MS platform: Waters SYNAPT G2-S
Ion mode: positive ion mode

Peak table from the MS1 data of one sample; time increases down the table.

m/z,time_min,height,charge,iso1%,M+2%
230.8897,0.30,6.1e2,-,-,-
138.9649,0.38,5.1e2,-,-,-
199.1798,0.38,2.1e2,-,-,-
178.1227,0.38,2.1e2,-,-,-
207.9022,0.51,2.9e2,-,-,-
113.9640,0.57,3.3e3,-,-,-
270.9140,0.71,7.5e3,-,-,-
178.0594,0.71,3.2e3,-,-,-
164.9304,0.71,2.1e3,-,-,-
347.0858,0.77,7.7e3,-,-,-
103.0394,0.77,7.2e3,-,-,-
355.0734,0.77,6.5e3,-,-,-
112.0519,0.77,3.4e3,-,-,-
331.1104,0.77,3.1e3,-,-,-
347.1212,0.77,2.8e3,-,-,-
144.0659,0.77,2.1e3,-,-,-
233.0642,0.77,1.5e3,-,-,-
126.0223,0.77,1.3e3,-,-,-
274.0892,0.77,1.1e3,-,-,-
526.1717,0.86,7.6e3,-,-,-
262.1280,0.86,6.2e3,-,-,-
211.1061,0.86,1.7e3,-,-,-
283.0184,0.92,4.2e3,-,-,-
252.0769,1.00,9.9e3,1,10,-
239.1133,1.00,5.1e3,-,-,-
164.9887,1.00,4.3e3,-,-,-
399.1431,1.00,3.8e3,-,-,-
346.0414,1.00,3.0e3,-,-,-
459.1464,1.06,7.9e3,-,-,-
156.0771,1.06,7.5e3,-,-,-
347.0245,1.06,6.6e3,-,-,-
144.1024,1.06,6.2e3,-,-,-
127.0330,1.06,5.4e3,-,-,-
442.9644,1.06,3.6e3,-,-,-
582.0589,1.06,3.2e3,-,-,-
295.1497,1.06,2.7e3,-,-,-
286.0849,1.06,2.7e3,-,-,-
249.1344,1.06,2.3e3,-,-,-
248.1123,1.06,2.1e3,-,-,-
291.1548,1.06,2.1e3,-,-,-
148.0610,1.06,2.0e3,-,-,-
646.0421,1.06,1.7e3,-,-,-
259.1288,1.06,1.5e3,-,-,-
610.1718,1.06,1.3e3,-,-,-
674.0326,1.06,1.1e3,-,-,-
204.0865,1.06,8.6e2,-,-,-
620.0124,1.06,8.1e2,-,-,-
194.0218,1.06,5.9e2,-,-,-
408.0071,1.12,1.0e4,-,-,-
158.1178,1.12,1.0e4,-,-,-
426.9900,1.12,7.7e3,1,15,-
130.0866,1.12,5.0e3,-,-,-
402.0202,1.12,4.8e3,-,-,-
560.0770,1.12,4.6e3,-,-,-
652.0507,1.12,3.2e3,1,21,-
116.0710,1.12,2.5e3,-,-,-
195.1122,1.12,2.4e3,-,-,-
611.0234,1.12,2.2e3,-,-,-
309.1654,1.12,2.2e3,-,-,-
225.1230,1.12,2.2e3,-,-,-
277.1022,1.12,2.1e3,-,-,-
189.1598,1.12,1.7e3,-,-,-
273.1441,1.12,1.7e3,-,-,-
165.1024,1.12,1.7e3,-,-,-
424.0027,1.12,1.4e3,-,-,-
304.1612,1.12,1.3e3,-,-,-
147.1130,1.12,1.2e3,-,-,-
183.1129,1.12,1.1e3,-,-,-
232.0819,1.12,6.8e2,-,-,-
119.0107,1.12,6.7e2,-,-,-
386.0463,1.20,1.1e4,1,15,-
402.1255,1.20,9.2e3,-,-,-
717.1119,1.20,5.2e3,-,-,-
364.0643,1.20,4.9e3,-,-,-
234.9977,1.20,4.9e3,-,-,-
718.1009,1.20,4.2e3,-,-,-
169.0360,1.20,3.5e3,-,-,-
739.0931,1.20,3.4e3,-,-,-
167.0921,1.20,3.1e3,-,-,-
158.0440,1.20,3.0e3,-,-,-
711.1255,1.20,2.7e3,-,-,-
630.0670,1.20,2.2e3,-,-,-
733.1053,1.20,2.2e3,-,-,-
241.0791,1.20,2.1e3,-,-,-
133.0322,1.20,2.0e3,-,-,-
414.0144,1.20,1.9e3,-,-,-
146.0601,1.20,1.7e3,-,-,-
498.9577,1.20,1.5e3,-,-,-
174.0389,1.20,1.2e3,-,-,-
205.1259,1.20,1.2e3,-,-,-
196.0736,1.20,1.0e3,-,-,-
180.0883,1.26,5.1e3,-,-,-
404.1740,1.26,4.4e3,-,-,-
239.9944,1.26,4.3e3,-,-,-
198.9685,1.26,2.9e3,-,-,-
401.9886,1.26,2.5e3,-,-,-
712.1132,1.26,2.3e3,-,-,-
408.0290,1.26,2.2e3,-,-,-
670.2513,1.26,1.9e3,-,-,-
524.0551,1.26,1.7e3,-,-,-
